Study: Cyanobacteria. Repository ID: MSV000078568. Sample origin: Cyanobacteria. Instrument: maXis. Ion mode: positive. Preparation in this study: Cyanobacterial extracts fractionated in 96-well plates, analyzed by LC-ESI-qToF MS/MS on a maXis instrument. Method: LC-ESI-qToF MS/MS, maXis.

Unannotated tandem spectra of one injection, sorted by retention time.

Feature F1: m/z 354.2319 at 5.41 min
91.057 ... 6,
96.993 ... 6,
137.057 ... 6,
138.096 ... 7,
143.146 ... 7,
146.989 ... 6,
149.008 ... 8,
165.033 ... 12,
167.110 ... 5,
178.979 ... 6,
182.155 ... 15,
194.974 ... 7,
195.012 ... 7,
223.037 ... 9,
227.056 ... 7,
267.129 ... 9,
269.144 ... 6,
278.097 ... 7,
279.107 ... 14,
279.192 ... 100,
280.197 ... 5,
295.159 ... 5,
297.115 ... 7,
299.120 ... 6,
308.218 ... 6,
309.134 ... 8,
311.130 ... 27,
313.171 ... 8,
314.169 ... 7,
320.098 ... 4,
329.144 ... 18,
330.157 ... 5,
332.140 ... 6,
336.247 ... 6,
339.188 ... 6

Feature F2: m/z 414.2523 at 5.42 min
75.979 ... 3,
156.038 ... 4,
170.063 ... 3,
171.065 ... 3,
185.078 ... 4,
198.090 ... 3,
209.151 ... 5,
212.105 ... 3,
240.098 ... 100,
240.136 ... 3,
241.101 ... 14,
243.217 ... 3,
249.179 ... 3,
272.128 ... 3,
282.148 ... 4,
290.936 ... 3,
297.175 ... 4,
313.165 ... 3,
324.221 ... 4,
343.841 ... 3,
364.222 ... 47,
365.227 ... 15,
365.303 ... 3,
366.240 ... 16,
367.241 ... 10,
372.716 ... 3,
378.237 ... 6,
382.233 ... 12,
396.249 ... 43,
396.318 ... 3,
397.253 ... 17,
398.256 ... 4,
408.407 ... 3,
411.268 ... 3,
412.242 ... 3,
412.276 ... 5

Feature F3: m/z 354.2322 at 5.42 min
91.051 ... 4,
95.089 ... 4,
119.014 ... 4,
144.959 ... 3,
150.982 ... 3,
152.980 ... 5,
164.024 ... 3,
171.021 ... 3,
175.016 ... 4,
178.977 ... 7,
181.060 ... 4,
182.156 ... 5,
193.003 ... 4,
198.147 ... 3,
223.105 ... 4,
233.090 ... 4,
253.077 ... 4,
255.047 ... 3,
263.135 ... 4,
264.142 ... 5,
267.162 ... 3,
276.713 ... 3,
278.089 ... 3,
279.100 ... 9,
279.193 ... 100,
280.191 ... 6,
295.163 ... 7,
309.144 ... 4,
309.218 ... 3,
311.131 ... 8,
313.163 ... 3,
329.142 ... 8,
330.140 ... 6,
351.285 ... 7,
352.136 ... 3,
352.162 ... 3

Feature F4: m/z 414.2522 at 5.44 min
105.070 ... 5,
122.097 ... 4,
128.057 ... 4,
149.123 ... 5,
171.066 ... 8,
172.092 ... 4,
185.092 ... 4,
198.090 ... 6,
199.094 ... 13,
200.094 ... 6,
204.168 ... 4,
209.151 ... 5,
210.155 ... 5,
212.104 ... 7,
231.085 ... 9,
240.100 ... 100,
241.102 ... 20,
263.140 ... 4,
283.995 ... 4,
323.226 ... 4,
342.242 ... 6,
343.249 ... 12,
353.139 ... 4,
354.193 ... 5,
364.225 ... 63,
365.228 ... 21,
366.238 ... 15,
367.248 ... 7,
376.183 ... 4,
380.309 ... 4,
382.235 ... 7,
383.233 ... 6,
396.251 ... 91,
397.255 ... 16,
398.261 ... 6,
412.238 ... 5

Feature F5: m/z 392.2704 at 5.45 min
61.964 ... 5,
100.969 ... 4,
105.070 ... 24,
106.075 ... 4,
111.115 ... 9,
112.119 ... 6,
122.093 ... 5,
140.081 ... 4,
143.141 ... 8,
148.074 ... 19,
148.110 ... 5,
149.072 ... 4,
153.964 ... 4,
157.167 ... 6,
163.090 ... 4,
169.038 ... 4,
179.141 ... 9,
188.109 ... 7,
189.105 ... 4,
207.125 ... 5,
209.193 ... 4,
216.137 ... 100,
217.141 ... 16,
219.121 ... 4,
232.136 ... 7,
233.136 ... 4,
260.094 ... 4,
263.138 ... 5,
311.124 ... 7,
326.244 ... 16,
327.253 ... 5,
328.266 ... 4,
329.136 ... 4,
358.269 ... 11,
360.249 ... 6,
392.272 ... 6

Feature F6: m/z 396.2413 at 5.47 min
106.073 ... 30,
113.892 ... 26,
120.992 ... 23,
122.094 ... 24,
143.151 ... 27,
183.172 ... 34,
189.112 ... 30,
201.029 ... 23,
216.138 ... 100,
217.139 ... 77,
218.140 ... 45,
222.158 ... 31,
245.120 ... 37,
255.187 ... 24,
259.206 ... 32,
269.173 ... 28,
278.090 ... 28,
281.136 ... 34,
282.006 ... 30,
290.135 ... 29,
290.169 ... 34,
295.157 ... 26,
304.938 ... 26,
307.143 ... 36,
311.136 ... 24,
313.168 ... 50,
327.250 ... 25,
341.204 ... 30,
358.917 ... 26,
365.159 ... 30,
366.209 ... 25,
373.189 ... 27,
380.187 ... 22,
381.251 ... 24,
393.192 ... 27,
394.268 ... 28

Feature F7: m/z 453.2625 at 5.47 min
83.968 ... 54,
121.060 ... 51,
198.052 ... 100,
199.053 ... 48,
222.087 ... 47,
225.191 ... 45,
235.018 ... 42,
250.076 ... 41,
262.076 ... 54,
266.834 ... 47,
281.137 ... 57,
293.140 ... 42,
295.161 ... 45,
361.713 ... 52,
368.078 ... 52,
374.259 ... 53,
387.172 ... 48,
388.245 ... 47,
396.255 ... 42,
401.164 ... 42,
413.273 ... 54,
419.243 ... 53,
435.192 ... 43,
450.158 ... 43,
450.298 ... 48,
451.147 ... 47,
451.220 ... 83,
451.290 ... 53

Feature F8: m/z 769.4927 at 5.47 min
380.275 ... 4,
396.251 ... 100,
397.254 ... 30,
398.266 ... 24,
399.267 ... 5,
414.259 ... 6

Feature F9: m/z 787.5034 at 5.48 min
151.071 ... 5,
179.145 ... 7,
185.108 ... 5,
194.163 ... 4,
198.085 ... 4,
199.097 ... 18,
231.089 ... 9,
240.097 ... 14,
254.115 ... 4,
301.174 ... 4,
315.225 ... 5,
328.259 ... 5,
361.233 ... 6,
362.274 ... 4,
364.228 ... 8,
364.870 ... 5,
365.109 ... 4,
366.233 ... 7,
374.251 ... 5,
396.251 ... 100,
397.251 ... 42,
398.264 ... 27,
399.267 ... 7,
412.233 ... 5,
414.262 ... 64,
415.185 ... 6,
415.265 ... 14,
416.261 ... 5,
419.226 ... 4,
442.844 ... 4,
514.272 ... 4,
516.165 ... 5,
561.521 ... 5,
670.711 ... 4,
735.898 ... 4,
773.542 ... 4

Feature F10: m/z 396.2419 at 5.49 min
95.085 ... 17,
112.118 ... 20,
122.098 ... 18,
130.035 ... 22,
143.146 ... 22,
168.035 ... 18,
170.049 ... 18,
171.104 ... 18,
179.140 ... 19,
200.045 ... 18,
214.054 ... 20,
216.135 ... 73,
217.140 ... 100,
218.145 ... 52,
219.133 ... 18,
228.094 ... 23,
247.116 ... 18,
263.124 ... 19,
265.145 ... 20,
283.150 ... 23,
286.961 ... 18,
290.210 ... 22,
302.102 ... 20,
313.157 ... 19,
317.203 ... 17,
324.107 ... 19,
327.253 ... 28,
330.263 ... 17,
335.142 ... 25,
338.880 ... 22,
339.100 ... 19,
347.171 ... 21,
363.183 ... 22,
371.263 ... 31,
393.208 ... 18,
394.212 ... 30

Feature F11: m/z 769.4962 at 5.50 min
380.273 ... 4,
396.250 ... 100,
397.254 ... 26,
398.264 ... 16,
399.267 ... 3,
414.259 ... 5,
415.266 ... 2

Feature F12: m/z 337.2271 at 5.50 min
93.068 ... 56,
121.063 ... 56,
134.086 ... 48,
138.030 ... 42,
139.070 ... 44,
151.073 ... 45,
162.978 ... 73,
165.084 ... 45,
185.016 ... 46,
227.125 ... 100,
246.022 ... 50,
281.134 ... 50,
295.164 ... 44,
306.236 ... 67,
308.260 ... 50,
319.226 ... 36,
319.266 ... 56,
323.237 ... 58,
335.179 ... 58,
335.220 ... 54

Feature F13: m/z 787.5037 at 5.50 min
135.120 ... 3,
148.077 ... 3,
166.096 ... 2,
179.140 ... 4,
185.084 ... 3,
198.094 ... 3,
199.095 ... 4,
200.102 ... 3,
216.139 ... 3,
240.099 ... 5,
270.091 ... 3,
295.154 ... 3,
323.219 ... 2,
360.252 ... 7,
361.261 ... 6,
364.227 ... 5,
365.221 ... 3,
365.253 ... 3,
366.231 ... 3,
396.249 ... 100,
397.191 ... 3,
397.251 ... 25,
398.264 ... 28,
399.267 ... 4,
400.261 ... 3,
405.200 ... 2,
412.221 ... 5,
413.225 ... 4,
413.297 ... 3,
414.261 ... 47,
414.407 ... 2,
415.269 ... 17,
418.213 ... 4,
437.237 ... 3,
453.275 ... 3,
475.136 ... 3

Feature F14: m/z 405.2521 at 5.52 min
97.026 ... 62,
99.985 ... 55,
105.064 ... 55,
133.062 ... 56,
142.062 ... 67,
147.081 ... 65,
156.046 ... 79,
159.119 ... 53,
169.162 ... 56,
199.129 ... 73,
216.137 ... 100,
235.137 ... 59,
263.235 ... 61,
269.199 ... 53,
277.216 ... 68,
280.187 ... 74,
298.126 ... 55,
310.118 ... 55,
320.263 ... 67,
365.234 ... 73,
369.067 ... 70,
385.813 ... 61,
394.158 ... 59

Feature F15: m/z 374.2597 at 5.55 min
91.053 ... 8,
105.068 ... 34,
106.076 ... 8,
120.079 ... 8,
122.094 ... 14,
123.094 ... 14,
139.070 ... 8,
145.101 ... 8,
159.079 ... 7,
161.131 ... 8,
169.157 ... 8,
175.142 ... 7,
178.126 ... 7,
179.144 ... 8,
185.140 ... 7,
188.108 ... 27,
189.111 ... 7,
191.122 ... 7,
193.159 ... 8,
206.112 ... 8,
207.176 ... 8,
216.150 ... 9,
220.136 ... 9,
229.151 ... 7,
232.126 ... 14,
256.170 ... 9,
260.232 ... 7,
275.109 ... 8,
305.227 ... 7,
314.245 ... 10,
315.246 ... 7,
318.992 ... 8,
342.241 ... 100,
343.243 ... 61,
344.255 ... 12,
371.219 ... 7

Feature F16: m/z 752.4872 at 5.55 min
109.026 ... 4,
137.059 ... 5,
171.127 ... 5,
179.140 ... 4,
198.085 ... 4,
199.097 ... 6,
202.060 ... 5,
207.116 ... 4,
240.102 ... 5,
263.146 ... 4,
279.191 ... 4,
295.017 ... 4,
308.245 ... 4,
310.270 ... 6,
329.164 ... 4,
343.247 ... 6,
359.214 ... 4,
361.234 ... 100,
362.236 ... 30,
363.250 ... 9,
363.264 ... 5,
364.276 ... 7,
371.219 ... 4,
377.204 ... 4,
380.277 ... 7,
381.290 ... 4,
396.253 ... 40,
397.257 ... 9,
398.269 ... 6,
412.238 ... 4,
413.163 ... 4,
414.262 ... 27,
415.260 ... 9,
418.879 ... 4,
705.548 ... 4,
708.406 ... 5

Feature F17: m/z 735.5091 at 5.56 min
139.115 ... 2,
160.917 ... 3,
205.116 ... 2,
237.168 ... 2,
254.120 ... 3,
361.235 ... 40,
362.264 ... 30,
363.268 ... 9,
364.279 ... 7,
365.287 ... 3,
380.277 ... 6,
392.287 ... 2,
393.256 ... 3,
396.249 ... 100,
397.255 ... 33,
398.263 ... 16,
399.270 ... 4

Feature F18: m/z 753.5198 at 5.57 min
108.039 ... 9,
147.905 ... 9,
179.060 ... 10,
281.137 ... 10,
293.263 ... 12,
301.170 ... 16,
302.891 ... 9,
308.095 ... 10,
332.260 ... 10,
342.250 ... 11,
343.258 ... 10,
347.163 ... 9,
359.208 ... 18,
360.253 ... 9,
361.235 ... 97,
362.263 ... 52,
363.250 ... 19,
364.274 ... 17,
366.247 ... 11,
367.247 ... 13,
379.169 ... 10,
379.237 ... 14,
380.275 ... 33,
381.292 ... 9,
392.299 ... 10,
396.248 ... 90,
397.249 ... 31,
398.265 ... 23,
412.234 ... 23,
413.803 ... 9,
414.259 ... 100,
415.265 ... 34,
416.268 ... 18,
424.906 ... 9,
451.929 ... 11,
689.333 ... 9

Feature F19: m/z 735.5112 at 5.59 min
158.963 ... 3,
164.098 ... 2,
233.130 ... 3,
265.969 ... 2,
267.123 ... 3,
314.169 ... 2,
330.234 ... 2,
330.907 ... 2,
346.189 ... 2,
349.195 ... 4,
356.861 ... 2,
361.225 ... 3,
362.266 ... 18,
363.268 ... 6,
364.275 ... 3,
365.286 ... 4,
366.201 ... 2,
380.276 ... 10,
382.276 ... 2,
394.221 ... 2,
395.190 ... 2,
396.250 ... 100,
396.401 ... 3,
397.252 ... 19,
398.261 ... 8,
399.273 ... 3,
400.773 ... 2,
414.257 ... 2,
414.301 ... 2,
472.260 ... 2,
502.786 ... 2,
633.349 ... 2,
695.025 ... 3,
720.387 ... 2,
722.466 ... 2

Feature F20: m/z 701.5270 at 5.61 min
158.966 ... 2,
176.975 ... 3,
201.088 ... 3,
289.146 ... 3,
290.688 ... 4,
293.171 ... 3,
301.179 ... 3,
311.118 ... 3,
316.750 ... 3,
326.271 ... 3,
330.243 ... 3,
345.245 ... 3,
361.236 ... 3,
362.266 ... 100,
363.184 ... 4,
363.267 ... 29,
364.278 ... 15,
365.273 ... 2,
366.228 ... 2,
373.936 ... 3,
378.193 ... 3,
380.263 ... 4,
381.285 ... 3,
391.224 ... 3,
411.850 ... 3,
433.064 ... 2,
437.150 ... 3,
498.884 ... 2,
537.342 ... 2,
622.372 ... 4,
636.177 ... 3,
657.386 ... 2,
669.387 ... 3,
688.095 ... 3

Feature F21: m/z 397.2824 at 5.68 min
133.083 ... 44,
139.070 ... 47,
149.057 ... 46,
173.073 ... 43,
187.101 ... 60,
197.112 ... 57,
198.122 ... 63,
221.115 ... 67,
228.137 ... 42,
240.175 ... 48,
247.855 ... 43,
247.961 ... 54,
254.191 ... 100,
267.152 ... 55,
282.226 ... 50,
283.237 ... 46,
291.096 ... 46,
294.877 ... 54,
295.156 ... 43,
299.159 ... 50,
300.165 ... 46,
309.200 ... 63,
309.908 ... 45,
311.188 ... 52,
313.108 ... 44,
313.950 ... 42,
317.205 ... 86,
318.211 ... 73,
318.239 ... 49,
319.231 ... 46,
323.220 ... 74,
339.188 ... 44,
342.149 ... 53,
344.078 ... 50,
379.283 ... 78,
395.384 ... 55

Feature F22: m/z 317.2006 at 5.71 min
53.955 ... 11,
98.923 ... 15,
113.016 ... 12,
115.155 ... 12,
151.130 ... 14,
160.034 ... 11,
162.965 ... 13,
165.166 ... 13,
177.089 ... 10,
187.055 ... 11,
197.148 ... 12,
211.076 ... 16,
213.161 ... 16,
233.188 ... 11,
262.823 ... 11,
269.892 ... 14,
273.922 ... 11,
278.208 ... 11,
285.960 ... 11,
292.220 ... 12,
297.206 ... 17,
300.899 ... 10,
312.918 ... 12,
314.203 ... 12,
315.110 ... 10,
315.151 ... 23,
315.178 ... 12,
315.223 ... 100,
315.279 ... 12,
315.330 ... 18

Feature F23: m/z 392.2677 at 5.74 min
99.042 ... 8,
105.033 ... 10,
105.067 ... 23,
111.117 ... 18,
119.086 ... 10,
122.097 ... 11,
123.116 ... 8,
132.097 ... 9,
134.977 ... 7,
143.141 ... 29,
145.094 ... 12,
147.081 ... 9,
148.118 ... 9,
151.073 ... 8,
152.147 ... 8,
157.109 ... 10,
164.159 ... 13,
216.139 ... 100,
217.135 ... 16,
232.130 ... 27,
236.121 ... 10,
239.097 ... 9,
240.123 ... 8,
291.129 ... 9,
324.304 ... 11,
326.243 ... 30,
327.248 ... 10,
333.170 ... 8,
342.239 ... 8,
349.138 ... 8,
353.152 ... 8,
358.275 ... 23,
359.280 ... 18,
373.200 ... 8,
389.257 ... 8,
389.780 ... 10

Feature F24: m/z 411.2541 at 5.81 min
127.108 ... 13,
132.998 ... 14,
134.944 ... 14,
151.833 ... 13,
155.024 ... 18,
187.085 ... 17,
192.114 ... 14,
208.177 ... 13,
212.100 ... 14,
232.869 ... 16,
233.115 ... 14,
240.098 ... 100,
266.086 ... 18,
268.132 ... 14,
275.179 ... 17,
312.158 ... 14,
323.856 ... 13,
325.951 ... 17,
332.851 ... 15,
334.170 ... 13,
346.029 ... 14,
352.984 ... 15,
356.906 ... 15,
364.223 ... 60,
365.252 ... 16,
366.258 ... 15,
369.201 ... 13,
370.184 ... 13,
378.239 ... 29,
379.218 ... 13,
383.257 ... 25,
390.295 ... 19,
391.267 ... 16,
396.249 ... 37,
397.258 ... 18,
409.204 ... 19

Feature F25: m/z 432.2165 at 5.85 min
143.087 ... 58,
149.013 ... 64,
157.104 ... 68,
158.961 ... 58,
160.064 ... 59,
194.058 ... 59,
223.001 ... 64,
226.953 ... 94,
230.095 ... 65,
231.174 ... 61,
240.098 ... 62,
242.067 ... 62,
257.207 ... 68,
262.150 ... 55,
273.198 ... 100,
277.724 ... 61,
291.164 ... 58,
297.148 ... 64,
314.215 ... 61,
322.214 ... 74,
338.397 ... 55,
341.104 ... 77,
353.182 ... 65,
384.888 ... 56,
385.857 ... 61,
399.264 ... 56,
408.082 ... 56,
415.244 ... 53,
429.085 ... 45,
429.182 ... 61,
429.245 ... 50,
429.369 ... 77,
430.240 ... 61,
430.311 ... 59

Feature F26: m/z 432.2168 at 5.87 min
119.084 ... 61,
133.087 ... 82,
158.966 ... 55,
165.120 ... 53,
176.065 ... 72,
178.012 ... 59,
179.966 ... 51,
181.122 ... 70,
202.813 ... 57,
207.070 ... 57,
207.168 ... 51,
214.185 ... 61,
226.948 ... 100,
239.898 ... 74,
245.950 ... 69,
284.256 ... 64,
289.180 ... 53,
309.137 ... 50,
324.110 ... 53,
330.118 ... 54,
335.182 ... 68,
344.853 ... 72,
351.202 ... 81,
352.875 ... 50,
360.945 ... 50,
364.941 ... 53,
366.117 ... 72,
369.151 ... 59,
369.928 ... 55,
372.175 ... 69,
372.274 ... 59,
389.042 ... 50,
390.138 ... 54,
415.255 ... 88,
429.318 ... 86,
430.313 ... 57

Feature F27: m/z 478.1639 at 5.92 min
140.067 ... 5,
169.051 ... 6,
214.115 ... 7,
230.116 ... 7,
235.152 ... 5,
267.188 ... 7,
278.205 ... 5,
293.184 ... 5,
310.136 ... 5,
312.183 ... 5,
315.840 ... 7,
319.188 ... 6,
378.212 ... 5,
379.293 ... 6,
380.752 ... 5,
392.749 ... 8,
395.262 ... 5,
397.322 ... 6,
411.139 ... 5,
411.228 ... 6,
412.149 ... 5,
419.344 ... 7,
435.138 ... 6,
435.221 ... 5,
442.371 ... 6,
442.852 ... 5,
461.296 ... 4,
475.305 ... 6,
476.177 ... 100,
476.262 ... 6,
476.317 ... 7

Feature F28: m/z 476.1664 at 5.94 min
103.882 ... 60,
135.002 ... 61,
140.049 ... 67,
166.088 ... 81,
171.031 ... 69,
179.137 ... 69,
199.148 ... 58,
205.116 ... 60,
213.083 ... 64,
220.107 ... 57,
234.015 ... 70,
270.992 ... 100,
277.193 ... 61,
301.857 ... 69,
352.106 ... 81,
360.896 ... 73,
394.941 ... 61,
401.200 ... 63,
407.210 ... 58,
407.267 ... 76,
410.200 ... 61,
411.265 ... 58,
419.210 ... 75,
425.157 ... 82,
431.732 ... 63,
432.319 ... 57,
433.910 ... 58,
441.246 ... 58,
441.279 ... 81,
445.924 ... 70,
451.130 ... 60,
462.197 ... 72,
465.953 ... 75,
472.143 ... 61,
473.344 ... 66,
474.290 ... 91

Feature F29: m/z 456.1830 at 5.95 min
114.077 ... 8,
119.084 ... 8,
120.055 ... 17,
164.803 ... 8,
187.148 ... 7,
189.165 ... 7,
198.975 ... 33,
199.981 ... 8,
200.973 ... 45,
201.977 ... 10,
202.973 ... 8,
216.001 ... 8,
217.994 ... 24,
219.010 ... 8,
225.864 ... 10,
243.978 ... 8,
268.035 ... 9,
302.171 ... 7,
319.192 ... 7,
326.070 ... 8,
328.068 ... 8,
339.196 ... 8,
352.084 ... 7,
367.067 ... 7,
367.269 ... 10,
371.158 ... 7,
415.267 ... 13,
422.170 ... 68,
423.173 ... 28,
423.975 ... 8,
424.166 ... 100,
425.167 ... 22,
426.179 ... 10,
439.692 ... 8,
454.195 ... 17,
454.251 ... 9

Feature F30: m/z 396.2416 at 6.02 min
109.067 ... 52,
109.103 ... 66,
129.933 ... 59,
191.108 ... 51,
207.179 ... 56,
213.917 ... 63,
222.158 ... 70,
267.152 ... 100,
268.161 ... 52,
278.052 ... 59,
278.916 ... 60,
300.009 ... 59,
307.928 ... 60,
311.114 ... 52,
337.201 ... 62,
339.188 ... 53,
345.319 ... 52,
349.121 ... 51,
360.843 ... 88,
361.319 ... 49,
379.270 ... 79,
380.391 ... 51,
393.171 ... 60,
393.210 ... 41,
393.303 ... 78,
394.178 ... 85

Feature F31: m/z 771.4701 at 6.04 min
219.171 ... 5,
221.141 ... 5,
226.946 ... 9,
229.085 ... 7,
257.114 ... 6,
265.969 ... 6,
286.937 ... 6,
294.942 ... 5,
315.200 ... 5,
316.155 ... 6,
331.179 ... 5,
356.264 ... 5,
372.221 ... 5,
386.259 ... 4,
396.248 ... 100,
397.253 ... 31,
397.423 ... 7,
398.263 ... 14,
399.243 ... 6,
424.902 ... 6,
443.309 ... 5,
458.196 ... 5,
505.105 ... 5,
524.851 ... 6,
566.773 ... 4,
591.013 ... 5,
593.789 ... 6,
601.906 ... 5,
609.366 ... 5,
611.294 ... 5,
687.802 ... 5,
691.053 ... 5,
691.807 ... 5,
721.872 ... 6,
767.556 ... 4

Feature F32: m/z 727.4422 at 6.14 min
133.096 ... 70,
147.114 ... 70,
151.115 ... 95,
155.065 ... 65,
175.031 ... 72,
184.075 ... 77,
207.136 ... 65,
216.147 ... 68,
221.168 ... 65,
287.142 ... 67,
291.228 ... 79,
301.182 ... 65,
331.168 ... 67,
353.957 ... 100,
375.179 ... 74,
395.174 ... 72,
395.296 ... 68,
401.163 ... 70,
457.893 ... 75,
464.008 ... 70,
531.189 ... 79,
545.924 ... 91,
610.983 ... 79,
616.589 ... 79,
638.879 ... 81,
640.722 ... 67,
642.345 ... 81,
644.254 ... 75,
666.109 ... 95,
669.957 ... 65,
679.833 ... 72,
680.284 ... 91,
683.372 ... 65,
708.363 ... 70,
723.493 ... 65,
724.507 ... 88

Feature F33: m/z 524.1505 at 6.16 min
187.030 ... 56,
190.182 ... 100,
193.072 ... 67,
283.076 ... 83,
304.962 ... 58,
311.128 ... 77,
320.875 ... 58,
375.692 ... 71,
389.073 ... 62,
392.106 ... 56,
409.836 ... 61,
418.142 ... 53,
420.123 ... 65,
455.218 ... 88,
455.269 ... 71,
464.240 ... 79,
481.203 ... 55,
482.330 ... 61,
495.307 ... 59,
498.430 ... 94,
507.088 ... 53,
515.766 ... 73,
521.317 ... 45,
522.595 ... 55

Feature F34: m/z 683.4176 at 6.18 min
137.089 ... 64,
155.065 ... 68,
177.115 ... 100,
189.094 ... 90,
208.891 ... 88,
274.163 ... 97,
287.096 ... 75,
308.938 ... 63,
317.140 ... 68,
331.172 ... 61,
347.170 ... 66,
371.166 ... 80,
372.183 ... 76,
399.217 ... 63,
409.906 ... 66,
413.269 ... 85,
419.169 ... 71,
434.179 ... 63,
436.014 ... 71,
441.183 ... 92,
450.724 ... 88,
459.206 ... 66,
492.843 ... 68,
496.194 ... 71,
514.841 ... 66,
557.787 ... 78,
565.367 ... 73,
572.021 ... 64,
576.825 ... 63,
577.102 ... 92,
597.340 ... 71,
617.436 ... 76,
617.951 ... 75,
668.491 ... 75,
671.154 ... 68,
680.504 ... 73

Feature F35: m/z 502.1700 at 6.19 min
90.898 ... 6,
105.066 ... 7,
120.055 ... 9,
134.958 ... 5,
162.009 ... 5,
171.112 ... 4,
175.095 ... 5,
189.162 ... 7,
226.949 ... 4,
228.943 ... 5,
229.049 ... 5,
230.914 ... 6,
246.962 ... 51,
247.959 ... 24,
263.986 ... 17,
264.993 ... 4,
289.972 ... 5,
319.878 ... 5,
332.013 ... 5,
354.234 ... 5,
360.038 ... 5,
370.813 ... 4,
386.048 ... 4,
393.116 ... 5,
417.252 ... 4,
423.189 ... 5,
439.312 ... 5,
453.352 ... 7,
459.117 ... 4,
468.194 ... 4,
470.069 ... 5,
470.153 ... 100,
471.157 ... 27,
472.165 ... 5,
472.346 ... 4,
488.839 ... 5

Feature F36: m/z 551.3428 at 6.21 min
109.096 ... 65,
115.076 ... 84,
157.044 ... 72,
158.031 ... 100,
180.988 ... 70,
188.104 ... 67,
244.118 ... 81,
273.126 ... 77,
288.914 ... 68,
293.236 ... 77,
294.221 ... 81,
303.151 ... 67,
312.190 ... 77,
339.262 ... 72,
355.048 ... 89,
376.125 ... 72,
383.140 ... 74,
418.880 ... 68,
422.906 ... 68,
425.219 ... 98,
444.781 ... 81,
453.225 ... 68,
463.486 ... 86,
464.819 ... 74,
465.240 ... 68,
467.264 ... 84,
479.280 ... 79,
481.076 ... 68,
483.262 ... 68,
485.149 ... 70,
490.914 ... 75,
496.229 ... 79,
504.255 ... 70,
526.143 ... 88,
541.868 ... 84,
549.259 ... 68

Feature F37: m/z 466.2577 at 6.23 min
141.087 ... 25,
189.075 ... 25,
203.131 ... 29,
211.140 ... 32,
214.118 ... 26,
242.894 ... 24,
243.938 ... 26,
257.964 ... 40,
259.953 ... 26,
296.150 ... 29,
321.154 ... 24,
335.022 ... 26,
365.931 ... 29,
367.166 ... 27,
368.158 ... 32,
385.290 ... 37,
386.991 ... 28,
392.043 ... 26,
416.833 ... 26,
436.671 ... 37,
447.072 ... 31,
448.251 ... 26,
450.255 ... 27,
463.290 ... 100,
463.775 ... 99,
464.192 ... 69,
464.224 ... 22,
464.300 ... 38

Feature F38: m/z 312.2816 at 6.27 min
105.072 ... 3,
124.114 ... 3,
125.094 ... 2,
133.096 ... 2,
137.096 ... 2,
142.124 ... 3,
143.138 ... 2,
147.115 ... 3,
149.060 ... 2,
161.093 ... 2,
166.083 ... 3,
169.048 ... 3,
170.173 ... 3,
171.102 ... 3,
183.071 ... 3,
183.118 ... 2,
199.823 ... 2,
207.174 ... 3,
219.092 ... 3,
226.918 ... 3,
232.936 ... 3,
240.184 ... 2,
266.184 ... 3,
280.262 ... 100,
281.266 ... 25,
282.272 ... 8,
293.140 ... 3,
297.237 ... 3,
310.241 ... 3

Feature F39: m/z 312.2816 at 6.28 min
109.099 ... 2,
142.122 ... 3,
143.144 ... 2,
147.118 ... 2,
170.151 ... 4,
198.187 ... 5,
207.168 ... 2,
224.034 ... 2,
237.208 ... 3,
239.257 ... 4,
280.263 ... 100,
280.313 ... 3,
281.267 ... 24,
282.274 ... 3

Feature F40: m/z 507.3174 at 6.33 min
127.031 ... 61,
155.067 ... 55,
166.095 ... 58,
171.061 ... 100,
183.991 ... 51,
199.103 ... 55,
206.020 ... 60,
217.067 ... 53,
226.759 ... 61,
245.098 ... 64,
259.110 ... 52,
262.236 ... 53,
265.969 ... 81,
283.009 ... 70,
284.118 ... 55,
343.811 ... 49,
350.263 ... 51,
356.910 ... 56,
381.187 ... 79,
383.187 ... 55,
386.200 ... 65,
392.851 ... 52,
395.301 ... 58,
399.180 ... 52,
421.208 ... 87,
435.228 ... 78,
437.226 ... 55,
444.928 ... 60,
456.216 ... 83,
458.907 ... 71,
460.059 ... 60,
481.250 ... 56,
494.275 ... 53,
504.253 ... 92,
504.326 ... 70,
505.323 ... 52
